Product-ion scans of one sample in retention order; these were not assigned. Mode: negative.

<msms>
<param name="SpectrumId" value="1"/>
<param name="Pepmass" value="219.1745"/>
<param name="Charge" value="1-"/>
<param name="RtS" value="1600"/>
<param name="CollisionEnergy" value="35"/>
<x>216.472 219.175</x>
<rel_int>1 100</rel_int>
</msms>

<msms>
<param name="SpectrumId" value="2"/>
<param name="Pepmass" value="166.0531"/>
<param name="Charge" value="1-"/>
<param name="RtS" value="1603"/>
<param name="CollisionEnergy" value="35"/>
<x>79.956 80.964 166.053</x>
<rel_int>35 3 100</rel_int>
</msms>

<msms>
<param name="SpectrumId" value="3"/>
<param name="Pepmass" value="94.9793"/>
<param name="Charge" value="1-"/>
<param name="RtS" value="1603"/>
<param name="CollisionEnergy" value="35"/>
<x>76.969 94.979</x>
<rel_int>100 88</rel_int>
</msms>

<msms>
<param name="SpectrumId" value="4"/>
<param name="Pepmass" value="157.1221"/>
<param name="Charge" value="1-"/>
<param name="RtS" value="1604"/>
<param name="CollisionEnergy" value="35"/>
<x>52.006 93.871 113.059 130.040 139.074 157.122</x>
<rel_int>1 2 12 3 1 100</rel_int>
</msms>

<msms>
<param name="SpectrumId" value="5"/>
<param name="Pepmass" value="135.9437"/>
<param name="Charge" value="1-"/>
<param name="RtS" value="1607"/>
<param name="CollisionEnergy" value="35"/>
<x>109.941 135.944</x>
<rel_int>100 76</rel_int>
</msms>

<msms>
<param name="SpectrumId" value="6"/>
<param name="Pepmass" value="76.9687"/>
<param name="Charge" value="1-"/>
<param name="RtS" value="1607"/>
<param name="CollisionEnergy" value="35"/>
<x>59.966 76.969</x>
<rel_int>1 100</rel_int>
</msms>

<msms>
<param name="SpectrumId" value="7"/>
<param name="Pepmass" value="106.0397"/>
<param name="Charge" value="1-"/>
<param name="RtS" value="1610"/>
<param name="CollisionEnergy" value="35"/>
<x>64.018 65.013 106.040</x>
<rel_int>7 12 100</rel_int>
</msms>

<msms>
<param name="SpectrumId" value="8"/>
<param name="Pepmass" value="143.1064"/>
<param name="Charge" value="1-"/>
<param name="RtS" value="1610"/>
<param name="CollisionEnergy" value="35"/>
<x>99.044 100.925 143.106</x>
<rel_int>17 6 100</rel_int>
</msms>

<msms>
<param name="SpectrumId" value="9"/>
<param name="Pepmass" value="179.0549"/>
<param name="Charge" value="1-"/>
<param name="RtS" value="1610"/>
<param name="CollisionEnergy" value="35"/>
<x>87.007 90.922 108.933 161.044 174.839 179.055</x>
<rel_int>33 60 100 51 20 49</rel_int>
</msms>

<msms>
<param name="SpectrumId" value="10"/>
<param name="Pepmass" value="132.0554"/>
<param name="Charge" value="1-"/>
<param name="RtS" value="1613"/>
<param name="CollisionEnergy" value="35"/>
<x>65.013 75.067 91.029 115.919 116.952</x>
<rel_int>12 8 16 100 9</rel_int>
</msms>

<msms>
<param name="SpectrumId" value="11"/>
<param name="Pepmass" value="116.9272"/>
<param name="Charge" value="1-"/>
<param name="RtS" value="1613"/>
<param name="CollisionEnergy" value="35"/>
<x>60.992 73.028 99.007 99.924 116.927</x>
<rel_int>2 17 1 19 100</rel_int>
</msms>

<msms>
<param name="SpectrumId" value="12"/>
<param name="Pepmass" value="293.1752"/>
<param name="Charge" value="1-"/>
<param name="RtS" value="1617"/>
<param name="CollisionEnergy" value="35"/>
<x>71.012 72.026 125.146 169.096 192.114 193.159 220.146 221.154 236.083 236.105</x>
<rel_int>8 4 4 5 5 10 54 100 7 96</rel_int>
</msms>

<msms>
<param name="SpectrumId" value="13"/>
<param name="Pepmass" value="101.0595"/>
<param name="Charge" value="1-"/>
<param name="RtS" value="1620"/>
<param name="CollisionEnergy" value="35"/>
<x>56.994 60.992 101.059</x>
<rel_int>1 1 100</rel_int>
</msms>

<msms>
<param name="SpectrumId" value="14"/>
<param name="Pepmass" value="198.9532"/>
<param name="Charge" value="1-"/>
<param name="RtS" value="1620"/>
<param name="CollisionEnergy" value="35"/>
<x>51.937 68.995 73.907 94.954 128.996 133.870 180.943 198.954</x>
<rel_int>5 8 5 5 15 7 35 100</rel_int>
</msms>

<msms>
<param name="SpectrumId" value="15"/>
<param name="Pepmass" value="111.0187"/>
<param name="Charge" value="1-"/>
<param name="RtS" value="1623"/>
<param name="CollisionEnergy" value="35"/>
<x>111.019 111.025 111.044 111.055</x>
<rel_int>100 23 71 26</rel_int>
</msms>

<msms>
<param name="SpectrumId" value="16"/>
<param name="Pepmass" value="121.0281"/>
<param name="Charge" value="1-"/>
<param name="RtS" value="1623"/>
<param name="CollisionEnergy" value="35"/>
<x>79.956 93.033 94.992 121.028</x>
<rel_int>42 19 10 100</rel_int>
</msms>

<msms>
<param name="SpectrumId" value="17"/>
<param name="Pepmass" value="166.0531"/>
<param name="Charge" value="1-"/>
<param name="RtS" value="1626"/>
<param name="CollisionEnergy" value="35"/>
<x>79.956 80.964 166.053</x>
<rel_int>36 3 100</rel_int>
</msms>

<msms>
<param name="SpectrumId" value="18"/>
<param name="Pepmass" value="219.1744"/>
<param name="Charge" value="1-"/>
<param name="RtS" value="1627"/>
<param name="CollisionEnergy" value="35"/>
<x>208.850 219.175</x>
<rel_int>1 100</rel_int>
</msms>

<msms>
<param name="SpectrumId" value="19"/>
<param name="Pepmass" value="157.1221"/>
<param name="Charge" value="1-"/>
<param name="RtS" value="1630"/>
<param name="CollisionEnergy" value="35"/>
<x>113.060 113.096 115.029 116.024 129.054 130.040 157.122</x>
<rel_int>12 2 2 2 2 4 100</rel_int>
</msms>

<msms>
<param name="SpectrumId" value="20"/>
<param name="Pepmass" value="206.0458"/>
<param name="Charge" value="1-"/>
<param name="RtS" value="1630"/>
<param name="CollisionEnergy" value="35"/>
<x>79.956 116.910 166.053</x>
<rel_int>6 2 100</rel_int>
</msms>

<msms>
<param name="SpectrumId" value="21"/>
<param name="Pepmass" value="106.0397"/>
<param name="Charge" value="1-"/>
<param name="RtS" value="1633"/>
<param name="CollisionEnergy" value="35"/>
<x>59.937 64.018 65.013 85.942 106.040</x>
<rel_int>1 10 13 1 100</rel_int>
</msms>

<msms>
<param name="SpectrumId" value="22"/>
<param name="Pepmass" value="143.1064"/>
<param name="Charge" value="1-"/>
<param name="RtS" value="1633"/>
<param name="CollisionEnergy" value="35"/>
<x>61.075 78.999 88.124 91.912 95.054 97.065 99.044 99.080 100.925 138.040 143.106</x>
<rel_int>2 3 2 2 2 3 12 3 4 2 100</rel_int>
</msms>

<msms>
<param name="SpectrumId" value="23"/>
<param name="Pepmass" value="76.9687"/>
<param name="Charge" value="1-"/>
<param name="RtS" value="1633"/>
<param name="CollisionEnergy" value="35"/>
<x>75.961 76.969</x>
<rel_int>7 100</rel_int>
</msms>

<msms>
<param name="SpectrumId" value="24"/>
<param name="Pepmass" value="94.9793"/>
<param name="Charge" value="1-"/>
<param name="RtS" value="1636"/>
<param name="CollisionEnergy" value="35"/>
<x>76.969 94.979</x>
<rel_int>100 90</rel_int>
</msms>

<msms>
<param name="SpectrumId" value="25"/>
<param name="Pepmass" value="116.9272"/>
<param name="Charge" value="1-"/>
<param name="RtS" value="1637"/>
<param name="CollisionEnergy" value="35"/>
<x>50.065 55.991 60.992 71.049 73.028 99.924 116.927</x>
<rel_int>1 1 2 1 14 24 100</rel_int>
</msms>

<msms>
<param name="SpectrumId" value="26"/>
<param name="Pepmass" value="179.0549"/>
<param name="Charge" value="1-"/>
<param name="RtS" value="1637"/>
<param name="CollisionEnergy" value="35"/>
<x>54.074 76.975 79.956 87.007 90.922 107.927 108.933 111.037 134.913 161.045 179.055</x>
<rel_int>19 21 25 31 43 23 100 22 25 21 34</rel_int>
</msms>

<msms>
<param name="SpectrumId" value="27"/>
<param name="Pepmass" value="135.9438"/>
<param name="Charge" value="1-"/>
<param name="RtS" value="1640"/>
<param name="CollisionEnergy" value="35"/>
<x>95.910 109.941 135.944</x>
<rel_int>3 100 58</rel_int>
</msms>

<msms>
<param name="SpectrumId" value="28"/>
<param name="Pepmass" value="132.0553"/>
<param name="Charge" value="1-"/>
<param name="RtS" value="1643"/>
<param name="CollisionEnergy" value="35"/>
<x>65.013 102.867 105.083 115.919</x>
<rel_int>14 6 6 100</rel_int>
</msms>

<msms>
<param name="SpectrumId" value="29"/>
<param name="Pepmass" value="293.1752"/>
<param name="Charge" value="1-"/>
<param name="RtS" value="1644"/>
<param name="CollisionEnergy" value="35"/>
<x>71.012 77.056 192.114 193.158 197.055 208.938 220.146 221.154 235.132 236.105</x>
<rel_int>11 4 10 18 5 5 58 100 5 90</rel_int>
</msms>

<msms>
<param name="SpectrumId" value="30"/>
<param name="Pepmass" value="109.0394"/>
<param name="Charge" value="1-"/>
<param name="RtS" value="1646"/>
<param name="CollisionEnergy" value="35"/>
<x>56.204 89.569</x>
<rel_int>83 100</rel_int>
</msms>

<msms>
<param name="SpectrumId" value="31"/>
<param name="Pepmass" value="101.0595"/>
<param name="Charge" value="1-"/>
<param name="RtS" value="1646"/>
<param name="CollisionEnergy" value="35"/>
<x>55.897 56.995 101.059</x>
<rel_int>1 2 100</rel_int>
</msms>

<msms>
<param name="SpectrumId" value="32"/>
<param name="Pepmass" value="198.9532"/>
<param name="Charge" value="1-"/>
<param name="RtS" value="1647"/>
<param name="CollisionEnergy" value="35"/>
<x>80.963 95.049 111.080 128.995 180.942 184.801 198.953</x>
<rel_int>5 9 8 21 25 7 100</rel_int>
</msms>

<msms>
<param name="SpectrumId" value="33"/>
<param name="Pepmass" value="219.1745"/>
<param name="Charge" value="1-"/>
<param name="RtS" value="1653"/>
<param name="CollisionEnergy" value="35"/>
<x>70.014 219.175</x>
<rel_int>1 100</rel_int>
</msms>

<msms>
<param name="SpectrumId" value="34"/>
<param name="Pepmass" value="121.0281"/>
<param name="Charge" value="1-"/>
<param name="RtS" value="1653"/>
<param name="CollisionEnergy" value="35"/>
<x>79.956 93.033 94.992 121.028</x>
<rel_int>48 24 9 100</rel_int>
</msms>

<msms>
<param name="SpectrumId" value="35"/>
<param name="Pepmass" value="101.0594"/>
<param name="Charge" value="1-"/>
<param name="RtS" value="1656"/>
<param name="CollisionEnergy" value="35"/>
<x>59.012 60.261 82.213 93.265</x>
<rel_int>97 77 76 100</rel_int>
</msms>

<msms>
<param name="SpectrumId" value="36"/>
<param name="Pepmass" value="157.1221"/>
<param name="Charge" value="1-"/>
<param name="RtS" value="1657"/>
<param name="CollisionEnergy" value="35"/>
<x>113.059 130.040 134.971 157.122</x>
<rel_int>14 3 2 100</rel_int>
</msms>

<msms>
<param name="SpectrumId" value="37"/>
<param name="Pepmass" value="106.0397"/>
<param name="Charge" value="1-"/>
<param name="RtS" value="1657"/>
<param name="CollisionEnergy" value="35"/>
<x>52.951 64.018 65.013 106.040</x>
<rel_int>2 10 15 100</rel_int>
</msms>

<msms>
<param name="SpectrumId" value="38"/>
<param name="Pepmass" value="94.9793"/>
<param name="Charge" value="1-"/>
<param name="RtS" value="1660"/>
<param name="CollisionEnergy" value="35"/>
<x>76.969 94.979</x>
<rel_int>100 88</rel_int>
</msms>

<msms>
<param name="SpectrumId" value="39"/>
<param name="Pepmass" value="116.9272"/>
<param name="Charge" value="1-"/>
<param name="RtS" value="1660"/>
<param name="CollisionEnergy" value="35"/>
<x>71.048 73.028 99.007 99.924 116.927</x>
<rel_int>1 14 1 21 100</rel_int>
</msms>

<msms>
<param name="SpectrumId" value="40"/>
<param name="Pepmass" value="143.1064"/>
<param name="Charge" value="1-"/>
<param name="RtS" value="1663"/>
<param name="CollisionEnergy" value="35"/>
<x>58.003 99.044 99.081 100.924 143.106</x>
<rel_int>3 20 5 6 100</rel_int>
</msms>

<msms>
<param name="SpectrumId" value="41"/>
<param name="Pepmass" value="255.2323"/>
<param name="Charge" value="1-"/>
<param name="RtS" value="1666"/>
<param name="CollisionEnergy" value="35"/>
<x>166.054 255.232</x>
<rel_int>4 100</rel_int>
</msms>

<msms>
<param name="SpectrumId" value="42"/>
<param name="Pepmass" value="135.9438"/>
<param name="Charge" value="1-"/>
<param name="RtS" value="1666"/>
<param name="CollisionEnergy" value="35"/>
<x>109.941 135.944</x>
<rel_int>100 81</rel_int>
</msms>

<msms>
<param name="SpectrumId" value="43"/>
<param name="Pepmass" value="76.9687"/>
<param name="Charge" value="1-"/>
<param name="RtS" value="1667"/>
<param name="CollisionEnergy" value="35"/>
<x>59.966 76.969</x>
<rel_int>1 100</rel_int>
</msms>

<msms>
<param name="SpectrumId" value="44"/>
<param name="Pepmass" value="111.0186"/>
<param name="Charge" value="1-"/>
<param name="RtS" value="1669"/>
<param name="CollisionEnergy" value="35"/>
<x>57.921 111.019</x>
<rel_int>13 100</rel_int>
</msms>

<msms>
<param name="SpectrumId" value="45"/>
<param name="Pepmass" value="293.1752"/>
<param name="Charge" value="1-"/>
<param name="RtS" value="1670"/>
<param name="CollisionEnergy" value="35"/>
<x>71.012 140.156 173.112 192.113 193.159 207.138 220.146 221.154 227.086 236.105</x>
<rel_int>5 4 4 4 13 5 62 88 4 100</rel_int>
</msms>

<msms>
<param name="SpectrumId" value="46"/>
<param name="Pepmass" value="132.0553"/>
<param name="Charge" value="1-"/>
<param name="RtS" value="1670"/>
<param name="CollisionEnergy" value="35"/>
<x>62.995 68.994 91.028 106.040 115.919</x>
<rel_int>5 7 8 10 100</rel_int>
</msms>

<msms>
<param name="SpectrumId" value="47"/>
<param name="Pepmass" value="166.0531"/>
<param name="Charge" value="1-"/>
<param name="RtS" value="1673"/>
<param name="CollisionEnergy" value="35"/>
<x>79.956 80.964 166.053</x>
<rel_int>34 3 100</rel_int>
</msms>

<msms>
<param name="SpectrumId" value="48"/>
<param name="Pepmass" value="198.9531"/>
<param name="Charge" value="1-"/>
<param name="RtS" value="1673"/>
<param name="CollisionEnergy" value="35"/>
<x>51.898 58.001 96.124 98.045 111.080 128.995 137.096 155.107 180.942 198.953</x>
<rel_int>5 6 6 7 11 9 6 9 39 100</rel_int>
</msms>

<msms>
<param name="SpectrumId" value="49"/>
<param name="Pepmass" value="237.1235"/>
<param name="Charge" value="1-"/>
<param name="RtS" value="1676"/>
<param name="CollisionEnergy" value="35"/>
<x>72.069 87.107 150.127 166.053 193.134 205.145 237.124</x>
<rel_int>1 1 2 1 15 1 100</rel_int>
</msms>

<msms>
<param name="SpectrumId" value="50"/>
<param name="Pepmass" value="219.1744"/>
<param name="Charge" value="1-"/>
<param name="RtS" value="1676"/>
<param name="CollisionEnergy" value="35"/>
<x>126.925 219.175</x>
<rel_int>1 100</rel_int>
</msms>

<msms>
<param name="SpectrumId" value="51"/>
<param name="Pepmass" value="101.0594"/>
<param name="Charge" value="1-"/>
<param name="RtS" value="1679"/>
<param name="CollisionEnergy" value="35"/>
<x>56.994 60.992 65.977 101.059</x>
<rel_int>1 1 1 100</rel_int>
</msms>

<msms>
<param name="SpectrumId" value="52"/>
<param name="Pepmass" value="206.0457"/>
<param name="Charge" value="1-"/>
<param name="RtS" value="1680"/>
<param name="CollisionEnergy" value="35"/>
<x>79.956 166.053 185.145</x>
<rel_int>5 100 2</rel_int>
</msms>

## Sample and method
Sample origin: Mus musculus
Mass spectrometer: Thermo Q Exactive Orbitrap
Material: placenta
Genotype: wild type
Method: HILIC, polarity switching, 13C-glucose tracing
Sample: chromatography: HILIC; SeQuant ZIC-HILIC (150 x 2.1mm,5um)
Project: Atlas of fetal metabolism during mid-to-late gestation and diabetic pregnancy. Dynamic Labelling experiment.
